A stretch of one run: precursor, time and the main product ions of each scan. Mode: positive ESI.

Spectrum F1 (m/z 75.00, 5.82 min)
| m/z | rel. int. |
|---|---|
| 59.0496 | 100 |
| 56.0500 | 58 |
| 69.0430 | 25 |
| 61.0344 | 17 |
| 72.0809 | 13 |
| 53.0032 | 12 |
| 55.0550 | 11 |
| 70.0659 | 11 |
| 60.0450 | 10 |
| 72.0457 | 6 |
| 58.0643 | 6 |
| 51.0240 | 5 |
| 65.0388 | 5 |
| 67.0545 | 4 |
| 62.0440 | 3 |
| 60.0568 | 3 |
| 57.0709 | 3 |
| 53.0395 | 3 |

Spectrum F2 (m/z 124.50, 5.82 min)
| m/z | rel. int. |
|---|---|
| 118.0859 | 100 |
| 100.0768 | 96 |
| 58.0656 | 63 |
| 120.0791 | 39 |
| 56.0499 | 30 |
| 77.0390 | 29 |
| 59.0494 | 29 |
| 72.0814 | 25 |
| 103.0554 | 25 |
| 65.0392 | 18 |
| 59.0729 | 17 |
| 82.0657 | 16 |
| 73.0649 | 16 |
| 55.0545 | 16 |
| 91.0547 | 15 |
| 70.0656 | 12 |
| 119.0937 | 12 |
| 117.0563 | 9 |

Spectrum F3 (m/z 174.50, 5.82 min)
| m/z | rel. int. |
|---|---|
| 120.0794 | 100 |
| 103.0528 | 32 |
| 70.0643 | 23 |
| 86.0959 | 21 |
| 105.0684 | 18 |
| 127.1218 | 16 |
| 133.0637 | 14 |
| 121.0827 | 13 |
| 77.0373 | 12 |
| 166.0837 | 9 |
| 91.0533 | 9 |
| 79.0530 | 7 |
| 93.0680 | 7 |
| 89.0594 | 6 |
| 135.0431 | 6 |
| 59.0581 | 6 |
| 138.0654 | 5 |
| 100.0742 | 5 |

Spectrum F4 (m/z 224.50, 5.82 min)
| m/z | rel. int. |
|---|---|
| 217.1035 | 100 |
| 195.1208 | 63 |
| 205.1566 | 51 |
| 149.0208 | 50 |
| 163.0966 | 29 |
| 209.1008 | 28 |
| 202.1043 | 25 |
| 191.0933 | 22 |
| 220.1820 | 21 |
| 160.0698 | 21 |
| 89.0578 | 19 |
| 147.0487 | 18 |
| 218.1077 | 17 |
| 103.0389 | 16 |
| 77.0369 | 16 |
| 175.0921 | 15 |
| 133.0870 | 15 |
| 208.1324 | 15 |

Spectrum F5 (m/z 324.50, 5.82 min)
| m/z | rel. int. |
|---|---|
| 302.2117 | 100 |
| 166.0880 | 71 |
| 180.0894 | 68 |
| 173.1279 | 65 |
| 181.0929 | 59 |
| 120.0816 | 57 |
| 110.0719 | 56 |
| 310.1340 | 51 |
| 305.1323 | 49 |
| 311.1336 | 47 |
| 156.0771 | 45 |
| 301.1413 | 45 |
| 130.0860 | 41 |
| 98.9840 | 38 |
| 197.9271 | 38 |
| 321.0923 | 38 |
| 70.0648 | 35 |
| 112.8961 | 35 |

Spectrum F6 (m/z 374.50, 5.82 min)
| m/z | rel. int. |
|---|---|
| 355.0697 | 100 |
| 266.9990 | 54 |
| 371.1004 | 44 |
| 149.0226 | 31 |
| 363.1563 | 27 |
| 356.0730 | 26 |
| 357.0619 | 23 |
| 341.2957 | 15 |
| 73.0463 | 14 |
| 268.0018 | 14 |
| 268.9937 | 13 |
| 372.1011 | 13 |
| 281.0482 | 12 |
| 364.1662 | 10 |
| 195.1095 | 10 |
| 199.9241 | 10 |
| 354.1529 | 9 |
| 358.0695 | 9 |

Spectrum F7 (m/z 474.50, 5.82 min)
| m/z | rel. int. |
|---|---|
| 341.0161 | 100 |
| 471.1996 | 75 |
| 445.1179 | 72 |
| 429.0856 | 69 |
| 446.1217 | 40 |
| 342.0149 | 38 |
| 369.1202 | 27 |
| 343.0135 | 27 |
| 221.0833 | 26 |
| 447.1157 | 23 |
| 472.2003 | 23 |
| 430.0856 | 21 |
| 431.0836 | 20 |
| 147.0633 | 20 |
| 207.0312 | 19 |
| 295.1048 | 16 |
| 459.1706 | 15 |
| 462.1407 | 15 |

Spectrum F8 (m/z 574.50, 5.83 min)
| m/z | rel. int. |
|---|---|
| 558.2455 | 100 |
| 221.0872 | 90 |
| 553.1861 | 83 |
| 369.1070 | 68 |
| 557.2025 | 67 |
| 241.9940 | 50 |
| 166.0908 | 34 |
| 517.1371 | 32 |
| 355.0653 | 27 |
| 353.9766 | 27 |
| 147.0673 | 26 |
| 568.5403 | 25 |
| 277.2052 | 23 |
| 114.8957 | 21 |
| 207.0296 | 21 |
| 358.6870 | 20 |
| 357.0734 | 20 |
| 353.1879 | 20 |

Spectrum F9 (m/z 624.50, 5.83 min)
| m/z | rel. int. |
|---|---|
| 610.1822 | 100 |
| 611.1766 | 66 |
| 355.0695 | 49 |
| 612.1796 | 41 |
| 356.0741 | 23 |
| 613.1843 | 21 |
| 221.0827 | 17 |
| 267.0014 | 15 |
| 605.4683 | 14 |
| 281.0577 | 12 |
| 359.0660 | 9 |
| 357.0744 | 8 |
| 610.4800 | 7 |
| 607.2100 | 7 |
| 607.5818 | 6 |
| 295.1035 | 6 |
| 369.1260 | 6 |
| 358.0729 | 6 |

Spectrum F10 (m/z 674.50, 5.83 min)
| m/z | rel. int. |
|---|---|
| 429.0876 | 100 |
| 341.0165 | 60 |
| 355.0662 | 49 |
| 430.0919 | 48 |
| 221.0837 | 42 |
| 665.3595 | 40 |
| 538.5762 | 30 |
| 112.8940 | 29 |
| 431.1073 | 27 |
| 655.3941 | 26 |
| 653.1329 | 26 |
| 242.0009 | 26 |
| 647.2273 | 26 |
| 356.0620 | 24 |
| 342.0219 | 24 |
| 505.9580 | 23 |
| 474.0327 | 22 |
| 463.1134 | 22 |

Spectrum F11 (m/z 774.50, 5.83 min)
| m/z | rel. int. |
|---|---|
| 758.2233 | 100 |
| 759.2184 | 75 |
| 762.1969 | 53 |
| 758.2824 | 53 |
| 760.2282 | 52 |
| 759.6300 | 50 |
| 761.2160 | 40 |
| 112.8941 | 38 |
| 758.4161 | 35 |
| 751.3312 | 35 |
| 242.0012 | 28 |
| 467.3751 | 25 |
| 766.6601 | 25 |
| 523.4733 | 25 |
| 751.6409 | 25 |
| 114.8938 | 21 |
| 503.1221 | 20 |
| 752.6943 | 20 |

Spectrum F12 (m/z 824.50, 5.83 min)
| m/z | rel. int. |
|---|---|
| 551.4990 | 100 |
| 112.8947 | 90 |
| 577.5134 | 50 |
| 355.0833 | 32 |
| 241.9942 | 30 |
| 822.1376 | 28 |
| 670.8348 | 25 |
| 579.0234 | 23 |
| 114.8916 | 21 |
| 819.1641 | 21 |
| 600.5435 | 18 |
| 588.4918 | 18 |
| 226.0198 | 15 |
| 604.5473 | 12 |
| 550.7972 | 11 |
| 221.0839 | 11 |
| 244.7917 | 8 |
| 233.9940 | 7 |

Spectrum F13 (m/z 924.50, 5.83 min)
| m/z | rel. int. |
|---|---|
| 869.3298 | 100 |
| 740.2799 | 72 |
| 870.3260 | 68 |
| 871.3303 | 41 |
| 741.2748 | 39 |
| 913.3992 | 33 |
| 742.2597 | 29 |
| 908.3040 | 26 |
| 612.2244 | 23 |
| 723.2482 | 21 |
| 611.2416 | 19 |
| 909.2801 | 19 |
| 851.3331 | 17 |
| 872.3371 | 17 |
| 922.0024 | 15 |
| 906.2632 | 15 |
| 910.3035 | 15 |
| 911.8846 | 14 |

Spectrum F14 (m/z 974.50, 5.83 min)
| m/z | rel. int. |
|---|---|
| 966.3292 | 100 |
| 967.3428 | 67 |
| 944.3553 | 41 |
| 968.3291 | 21 |
| 945.3560 | 20 |
| 869.3169 | 9 |
| 869.3621 | 8 |
| 947.3542 | 6 |
| 927.3348 | 6 |
| 740.2944 | 5 |
| 741.3158 | 4 |
| 970.2764 | 4 |
| 852.3090 | 3 |
| 870.3226 | 3 |
| 112.8942 | 3 |
| 969.3925 | 3 |
| 952.7299 | 3 |

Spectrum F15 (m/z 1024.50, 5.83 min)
| m/z | rel. int. |
|---|---|
| 1004.8021 | 100 |
| 1004.3225 | 91 |
| 1005.4185 | 90 |
| 1010.3177 | 80 |
| 1021.2725 | 71 |
| 1004.2820 | 70 |
| 1020.3009 | 60 |
| 1005.2856 | 50 |
| 1006.3425 | 50 |
| 241.9967 | 45 |
| 1016.3486 | 40 |
| 1013.2266 | 40 |
| 1003.4148 | 40 |
| 1006.4277 | 30 |
| 1007.2432 | 30 |
| 871.3588 | 28 |
| 114.8899 | 20 |
| 112.8952 | 20 |

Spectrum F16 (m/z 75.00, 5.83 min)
| m/z | rel. int. |
|---|---|
| 59.0495 | 100 |
| 56.0489 | 30 |
| 61.0340 | 18 |
| 53.0025 | 16 |
| 55.0552 | 14 |
| 69.0448 | 14 |
| 60.0479 | 12 |
| 60.0805 | 7 |
| 70.0657 | 7 |
| 58.0287 | 4 |
| 53.0374 | 3 |
| 58.0641 | 3 |
| 72.0834 | 3 |
| 72.0445 | 3 |
| 63.0155 | 3 |
| 73.0658 | 2 |
| 68.9974 | 2 |
| 67.9852 | 2 |

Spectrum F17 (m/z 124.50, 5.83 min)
| m/z | rel. int. |
|---|---|
| 118.0838 | 100 |
| 100.0744 | 96 |
| 58.0642 | 51 |
| 59.0483 | 37 |
| 120.0797 | 31 |
| 77.0372 | 26 |
| 55.0544 | 23 |
| 56.0482 | 21 |
| 103.0545 | 18 |
| 65.0369 | 18 |
| 73.0635 | 17 |
| 121.0856 | 16 |
| 72.0801 | 14 |
| 91.0514 | 14 |
| 59.0701 | 14 |
| 70.0645 | 12 |
| 82.0628 | 11 |
| 122.0962 | 11 |

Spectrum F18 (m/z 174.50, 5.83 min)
| m/z | rel. int. |
|---|---|
| 120.0799 | 100 |
| 86.0952 | 30 |
| 127.1221 | 23 |
| 103.0546 | 22 |
| 133.0656 | 20 |
| 70.0648 | 19 |
| 105.0692 | 14 |
| 121.0836 | 13 |
| 166.0853 | 10 |
| 77.0390 | 10 |
| 69.0694 | 10 |
| 112.0724 | 8 |
| 89.0591 | 7 |
| 135.0449 | 7 |
| 163.0611 | 6 |
| 149.0206 | 6 |
| 138.0659 | 6 |
| 59.0596 | 6 |

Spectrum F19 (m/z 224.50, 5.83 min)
| m/z | rel. int. |
|---|---|
| 205.1591 | 100 |
| 217.1068 | 95 |
| 195.1224 | 82 |
| 149.0224 | 81 |
| 160.0752 | 62 |
| 163.0961 | 42 |
| 209.1005 | 40 |
| 177.0545 | 33 |
| 103.0380 | 31 |
| 220.1857 | 31 |
| 218.1197 | 30 |
| 133.0865 | 29 |
| 159.0657 | 27 |
| 89.0574 | 27 |
| 147.0584 | 24 |
| 220.1216 | 24 |
| 165.0556 | 24 |
| 203.0517 | 23 |

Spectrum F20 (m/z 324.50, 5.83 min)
| m/z | rel. int. |
|---|---|
| 180.0860 | 100 |
| 302.2046 | 80 |
| 110.0693 | 76 |
| 173.1269 | 68 |
| 166.0840 | 64 |
| 120.0784 | 63 |
| 310.1301 | 57 |
| 130.0855 | 47 |
| 197.9264 | 41 |
| 114.8916 | 35 |
| 293.1271 | 33 |
| 157.0879 | 32 |
| 301.1331 | 32 |
| 318.1019 | 31 |
| 322.1814 | 30 |
| 264.1165 | 30 |
| 124.9805 | 27 |
| 315.1409 | 26 |

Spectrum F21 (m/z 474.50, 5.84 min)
| m/z | rel. int. |
|---|---|
| 341.0221 | 100 |
| 445.1198 | 71 |
| 429.0909 | 50 |
| 342.0237 | 39 |
| 471.1974 | 34 |
| 147.0656 | 30 |
| 221.0848 | 28 |
| 207.0340 | 26 |
| 447.1170 | 26 |
| 343.0186 | 22 |
| 446.1262 | 22 |
| 369.1233 | 19 |
| 431.0917 | 17 |
| 449.4632 | 15 |
| 472.2071 | 13 |
| 73.0470 | 13 |
| 281.0566 | 13 |
| 324.9880 | 13 |

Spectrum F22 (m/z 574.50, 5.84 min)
| m/z | rel. int. |
|---|---|
| 557.2324 | 100 |
| 565.5068 | 89 |
| 550.2405 | 63 |
| 551.4982 | 62 |
| 571.2609 | 59 |
| 534.1935 | 57 |
| 558.2390 | 55 |
| 313.2791 | 54 |
| 552.2324 | 46 |
| 561.3738 | 42 |
| 552.5061 | 42 |
| 551.2192 | 38 |
| 195.1120 | 37 |
| 295.1076 | 36 |
| 285.2476 | 36 |
| 369.1314 | 34 |
| 572.2943 | 34 |
| 570.2448 | 34 |

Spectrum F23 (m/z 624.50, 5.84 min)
| m/z | rel. int. |
|---|---|
| 610.1797 | 100 |
| 611.1821 | 47 |
| 355.0684 | 46 |
| 612.1860 | 35 |
| 356.0676 | 16 |
| 357.0601 | 16 |
| 221.0834 | 14 |
| 400.9907 | 13 |
| 415.0365 | 13 |
| 614.1630 | 12 |
| 281.0544 | 11 |
| 295.1062 | 9 |
| 266.9971 | 9 |
| 613.1704 | 9 |
| 617.2314 | 9 |
| 609.2995 | 8 |
| 241.9936 | 7 |
| 602.3132 | 7 |

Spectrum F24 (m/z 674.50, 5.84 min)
| m/z | rel. int. |
|---|---|
| 429.0926 | 100 |
| 662.3467 | 33 |
| 355.0828 | 29 |
| 663.2541 | 29 |
| 112.8956 | 29 |
| 430.0809 | 28 |
| 670.5130 | 28 |
| 664.7549 | 27 |
| 654.2449 | 27 |
| 431.1023 | 22 |
| 665.3158 | 18 |
| 655.3869 | 18 |
| 221.0877 | 15 |
| 661.4146 | 14 |
| 652.6854 | 14 |
| 643.0449 | 14 |
| 633.2629 | 14 |
| 617.7648 | 14 |

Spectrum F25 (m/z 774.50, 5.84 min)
| m/z | rel. int. |
|---|---|
| 758.2484 | 100 |
| 759.2335 | 79 |
| 760.2202 | 59 |
| 429.0806 | 55 |
| 761.2033 | 44 |
| 281.0573 | 39 |
| 467.3779 | 35 |
| 762.2185 | 29 |
| 760.2763 | 29 |
| 555.2007 | 25 |
| 503.1221 | 24 |
| 763.6131 | 23 |
| 112.8941 | 22 |
| 552.5021 | 20 |
| 523.4766 | 19 |
| 320.7184 | 19 |
| 770.3676 | 18 |
| 759.1825 | 18 |

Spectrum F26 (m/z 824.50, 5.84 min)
| m/z | rel. int. |
|---|---|
| 819.7624 | 100 |
| 809.6248 | 99 |
| 551.5048 | 91 |
| 821.6661 | 80 |
| 808.7123 | 80 |
| 810.7061 | 80 |
| 819.3621 | 76 |
| 821.3846 | 60 |
| 816.3896 | 50 |
| 812.3878 | 50 |
| 822.6950 | 45 |
| 810.7692 | 45 |
| 813.4927 | 40 |
| 804.2812 | 40 |
| 802.0560 | 40 |
| 801.6241 | 40 |
| 772.6073 | 39 |
| 735.5364 | 38 |

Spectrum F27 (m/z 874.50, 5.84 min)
| m/z | rel. int. |
|---|---|
| 577.5187 | 100 |
| 862.8049 | 57 |
| 864.3196 | 48 |
| 579.5450 | 47 |
| 863.4023 | 43 |
| 860.2930 | 43 |
| 850.7842 | 43 |
| 872.7624 | 38 |
| 870.2776 | 38 |
| 578.5212 | 33 |
| 869.3143 | 31 |
| 592.5241 | 30 |
| 605.5516 | 24 |
| 852.7955 | 24 |
| 563.5140 | 21 |
| 865.8108 | 19 |
| 866.0435 | 19 |
| 863.7593 | 19 |

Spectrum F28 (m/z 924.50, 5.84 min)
| m/z | rel. int. |
|---|---|
| 740.2932 | 100 |
| 909.3192 | 70 |
| 869.3609 | 49 |
| 741.2700 | 46 |
| 853.2905 | 34 |
| 870.3394 | 31 |
| 913.6339 | 26 |
| 869.3073 | 24 |
| 497.2053 | 24 |
| 922.0228 | 23 |
| 852.2899 | 22 |
| 908.2379 | 22 |
| 871.3046 | 21 |
| 910.3294 | 20 |
| 906.2849 | 20 |
| 612.2275 | 14 |
| 611.2407 | 14 |
| 904.8052 | 13 |

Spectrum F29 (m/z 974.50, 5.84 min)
| m/z | rel. int. |
|---|---|
| 966.3444 | 100 |
| 967.3373 | 60 |
| 944.3650 | 55 |
| 945.3818 | 43 |
| 968.3466 | 28 |
| 946.3429 | 17 |
| 969.3331 | 10 |
| 875.0186 | 8 |
| 869.2878 | 8 |
| 740.2843 | 7 |
| 852.2719 | 7 |
| 961.4146 | 6 |
| 869.3703 | 5 |
| 965.2330 | 4 |
| 952.7779 | 4 |
| 112.8974 | 3 |
| 947.3846 | 3 |
| 945.5164 | 3 |

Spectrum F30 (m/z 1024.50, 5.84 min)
| m/z | rel. int. |
|---|---|
| 1004.2976 | 100 |
| 1020.2828 | 41 |
| 1007.3105 | 39 |
| 1011.2945 | 26 |
| 1005.3148 | 25 |
| 1010.2593 | 20 |
| 1009.3643 | 20 |
| 1000.4377 | 20 |
| 1001.3491 | 20 |
| 900.2966 | 19 |
| 1005.2482 | 18 |
| 612.4970 | 16 |
| 1021.3567 | 15 |
| 1018.1368 | 15 |
| 1006.3112 | 15 |
| 1001.5413 | 15 |
| 976.6786 | 15 |
| 898.2596 | 14 |

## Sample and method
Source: Homo sapiens
Acquired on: TripleTOF 5600+
Material: serum
Clinical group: NASH with hepatocellular carcinoma
Method: SWATH positive mode
Data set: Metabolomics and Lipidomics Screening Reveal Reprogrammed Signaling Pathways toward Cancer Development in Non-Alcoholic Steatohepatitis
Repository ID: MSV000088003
